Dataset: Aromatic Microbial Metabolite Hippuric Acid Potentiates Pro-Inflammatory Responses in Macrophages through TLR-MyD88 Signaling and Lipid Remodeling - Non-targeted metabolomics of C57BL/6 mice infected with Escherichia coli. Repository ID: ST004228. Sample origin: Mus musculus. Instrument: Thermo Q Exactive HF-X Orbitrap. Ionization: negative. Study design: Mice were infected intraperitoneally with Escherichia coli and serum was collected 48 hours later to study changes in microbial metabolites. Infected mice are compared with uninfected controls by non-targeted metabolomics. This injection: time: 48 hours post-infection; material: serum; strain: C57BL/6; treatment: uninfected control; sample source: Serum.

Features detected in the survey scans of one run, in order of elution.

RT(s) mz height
77 349.275 1.2e6
77 81.810 1.1e6
77 467.374 1.1e6
77 421.333 1.1e6
77 315.233 1.1e6
77 393.301 1.1e6
77 325.218 9.7e5
77 275.732 9.6e5
77 279.880 9.3e5
77 237.688 9.0e5
77 461.328 8.6e5
77 226.194 8.5e5
77 282.627 8.4e5
77 75.810 8.2e5
77 357.280 8.1e5
77 69.305 8.1e5
77 537.490 8.0e5
77 188.131 7.8e5
77 363.182 7.4e5
77 347.259 7.4e5
77 280.597 7.2e5
77 583.257 7.1e5
77 75.809 6.9e5
77 563.505 6.6e5
77 507.274 5.4e5
78 195.139 3.4e6
78 275.202 3.2e6
78 299.259 2.4e6
78 196.147 1.6e6
78 70.564 1.3e6
78 181.124 9.9e5
78 70.061 8.7e5
78 447.135 8.4e5
78 254.050 8.0e5
78 69.306 8.0e5
78 265.181 7.7e5
78 359.223 7.6e5
78 182.131 7.4e5
78 256.424 7.2e5
78 377.197 7.0e5
78 66.708 6.9e5
78 393.192 6.8e5
78 216.163 6.6e5
78 277.880 6.5e5
78 514.279 4.7e5
80 295.228 4.0e6
80 269.213 2.8e6
80 211.171 2.7e6
80 249.186 2.5e6
80 239.202 1.9e6
80 221.155 1.9e6
80 335.223 1.8e6
80 281.286 1.3e6
80 265.145 1.1e6
80 332.268 1.1e6
80 379.177 8.6e5
80 79.808 6.9e5
80 363.255 6.7e5
80 66.943 6.4e5
80 79.809 6.2e5
80 248.080 5.1e5
81 213.186 3.1e6
81 293.176 1.8e6
81 215.165 1.4e6
81 293.213 1.1e6
81 253.226 1.1e6
81 697.293 8.8e5
81 207.103 6.8e5
81 207.139 5.1e5
81 231.670 4.4e5
82 271.228 4.2e6
82 213.150 2.0e6
82 209.118 2.0e6
82 240.161 1.5e6
82 266.140 1.5e6
82 185.118 1.3e6
82 353.234 8.8e5
82 337.239 7.9e5
82 296.236 7.7e5
82 253.210 7.6e5
82 252.161 7.0e5
82 455.317 6.2e5
82 77.272 5.2e5
82 227.165 3.9e5
83 171.139 4.1e6
83 183.139 2.0e6
83 187.134 1.8e6
83 313.239 1.6e6
83 377.161 1.4e6
83 243.197 1.0e6
83 157.087 8.8e5
83 429.301 8.6e5
83 429.374 8.5e5
83 185.155 8.3e5
83 226.145 7.6e5
83 223.029 7.2e5
83 77.272 6.2e5
83 341.270 4.1e5
83 281.176 4.1e5
83 313.079 3.1e5
84 169.123 2.6e6
84 165.041 1.1e6
84 167.108 8.6e5
84 183.103 5.3e5
84 359.187 5.0e5
84 288.740 4.8e5
84 711.425 4.6e5
84 291.197 3.7e5
85 157.123 4.0e6
85 221.082 9.0e5
85 271.192 4.7e5
85 274.223 4.4e5
85 162.116 4.0e5
85 894.588 4.0e5
85 449.304 3.1e5
85 251.166 3.1e5
86 866.558 2.4e6
86 349.239 1.2e6
86 498.290 1.1e6
86 870.589 8.0e5
86 892.573 5.6e5
86 419.294 4.7e5
86 817.546 4.2e5
86 671.467 3.6e5
86 890.557 3.5e5
86 498.931 3.4e5
87 842.558 3.6e6
87 143.108 3.4e6
87 155.108 3.4e6
87 844.574 2.0e6
87 311.223 1.9e6
87 846.589 1.7e6
87 279.124 1.4e6
87 200.129 1.3e6
87 697.482 8.9e5
87 698.489 7.2e5
87 756.556 5.6e5
87 840.542 5.3e5
87 287.732 5.2e5
87 333.207 4.1e5
87 529.427 3.8e5
87 467.375 3.4e5
87 167.058 3.4e5
87 236.680 3.1e5
87 575.469 2.9e5
87 241.145 2.8e5
87 643.291 2.8e5
87 262.194 2.6e5
89 619.290 4.0e6
89 198.114 7.9e5
89 457.333 7.7e5
89 816.542 4.4e5
89 165.092 3.4e5
89 259.702 3.3e5
89 415.322 3.2e5
89 413.307 3.1e5
89 465.359 2.6e5
89 519.406 2.3e5
89 433.333 2.2e5
89 161.108 2.1e5
90 363.218 1.0e6
90 333.257 3.9e5
90 222.665 3.3e5
90 254.177 2.6e5
90 311.260 2.1e5
91 361.202 1.1e6
91 595.290 7.4e5
91 544.269 7.0e5
91 869.576 4.8e5
91 239.129 4.1e5
91 149.108 2.9e5
91 199.134 2.5e5
91 70.061 2.2e5
91 321.039 2.2e5
92 159.103 1.2e6
92 389.270 9.2e5
92 309.207 8.5e5
92 154.100 8.2e5
92 568.269 7.4e5
92 255.243 5.8e5
92 281.287 5.5e5
92 255.267 5.0e5
92 763.562 4.7e5
92 279.271 4.4e5
92 201.023 3.5e5
92 621.306 3.4e5
92 289.218 3.3e5
92 322.247 3.2e5
92 256.228 3.1e5
92 301.166 2.8e5
92 80.965 2.6e5
92 616.472 2.3e5
92 425.364 2.2e5
93 186.114 1.3e6
93 239.060 8.9e5
93 297.207 5.0e5
93 225.113 4.2e5
93 449.328 3.8e5
93 257.176 3.4e5
93 242.177 3.3e5
